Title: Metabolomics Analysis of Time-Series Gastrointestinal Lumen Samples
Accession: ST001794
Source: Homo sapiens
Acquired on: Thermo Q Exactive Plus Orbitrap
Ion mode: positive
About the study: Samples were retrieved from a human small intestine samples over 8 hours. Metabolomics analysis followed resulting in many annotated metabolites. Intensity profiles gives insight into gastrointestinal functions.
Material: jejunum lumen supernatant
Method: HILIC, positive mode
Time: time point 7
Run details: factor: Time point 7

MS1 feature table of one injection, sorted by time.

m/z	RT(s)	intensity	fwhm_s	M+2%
306.0495	503	1.9e5	2	-
161.0925	503	1.2e6	2	-
74.0603	503	5.0e5	4	-
144.0659	503	4.2e5	3	-
336.0991	503	3.9e5	7	-
389.2042	503	2.0e5	3	-
102.0552	504	7.9e5	2	-
203.1144	504	5.4e5	3	-
79.0916	504	4.2e5	3	-
107.0866	504	3.8e5	4	-
164.0298	504	3.8e5	4	-
112.0872	504	3.8e5	4	-
342.1669	504	3.6e5	5	-
180.0872	504	3.4e5	14	-
497.1978	504	3.3e5	2	-
169.0613	504	2.4e5	4	-
348.1777	504	1.9e5	5	-
116.1073	504	1.5e6	4	-
310.1406	504	9.7e5	2	-
214.0322	504	6.4e5	23	-
162.0765	504	5.1e5	11	-
499.2678	504	4.5e5	5	-
132.0659	504	4.2e5	3	-
214.1503	504	4.1e5	2	-
381.1761	504	3.7e5	4	-
332.1227	504	3.0e5	2	-
293.0853	504	2.5e5	4	-
359.1935	504	2.3e5	3	-
521.2492	504	2.0e5	4	-
244.1300	505	2.2e6	3	-
83.0606	505	7.8e5	12	-
347.1934	505	3.0e5	5	-
351.1271	505	3.0e5	3	-
266.1118	505	2.3e5	2	-
269.1138	505	4.8e5	3	-
369.1755	505	3.5e5	4	-
291.0959	505	2.2e5	2	-
247.1296	506	8.6e5	3	-
288.1562	506	5.6e5	2	-
148.0431	506	5.1e5	3	-
433.2438	506	2.6e5	2	-
343.1985	506	2.4e5	7	-
213.0604	506	2.0e5	2	-
317.1830	506	1.9e5	2	-
285.0591	506	1.9e5	3	-
118.0654	507	2.2e6	4	-
117.1389	507	5.6e5	47	-
355.1598	507	4.6e5	3	-
354.2088	507	2.3e5	5	-
430.2307	507	2.3e5	3	-
527.3566	507	1.6e6	4	4
333.1778	507	6.5e5	3	-
390.1874	507	3.5e5	3	-
161.0925	508	1.9e6	3	-
374.2044	508	3.1e5	3	-
183.0746	508	2.7e5	2	-
214.0292	508	2.6e5	4	-
273.1089	508	1.7e6	3	-
396.1864	508	4.3e5	3	-
276.1563	508	3.6e5	3	-
304.1512	508	2.7e5	5	-
205.1188	509	1.4e6	3	-
311.1247	509	3.8e5	4	-
296.1250	509	2.7e5	3	-
416.1423	509	2.0e5	3	-
105.0450	509	2.0e5	32	-
390.1983	509	1.1e6	3	-
95.0494	509	5.5e5	87	-
401.2880	509	5.0e5	3	-
306.1668	509	4.7e5	3	-
300.1085	509	3.7e5	2	-
265.1222	509	2.4e5	3	-
183.0868	510	8.6e5	3	-
214.0358	510	4.2e5	5	-
357.1214	510	2.9e5	2	-
325.1493	510	2.3e5	4	-
681.2440	510	2.0e5	2	-
118.0654	510	2.3e6	6	-
352.1989	510	1.3e6	8	-
360.1875	510	7.1e5	4	-
251.1763	510	6.6e5	4	-
303.1674	510	2.5e5	4	-
320.1827	510	1.9e5	3	-
76.0395	511	6.8e5	3	-
258.1108	511	3.5e5	2	-
332.1559	511	2.7e5	4	-
419.1171	511	2.3e5	7	-
173.0925	511	4.5e5	5	-
120.0035	511	1.9e5	3	-
224.1135	512	1.3e6	7	-
700.3528	512	2.7e5	3	-
318.1671	512	2.1e5	4	-
311.1334	512	4.3e5	3	-
305.0853	512	2.3e5	2	-
347.1935	512	2.1e5	6	-
214.1502	513	4.6e5	5	-
289.1516	513	2.7e5	3	-
206.1029	513	2.6e5	8	-
388.1824	513	1.5e6	4	9
246.1456	513	1.5e6	2	-
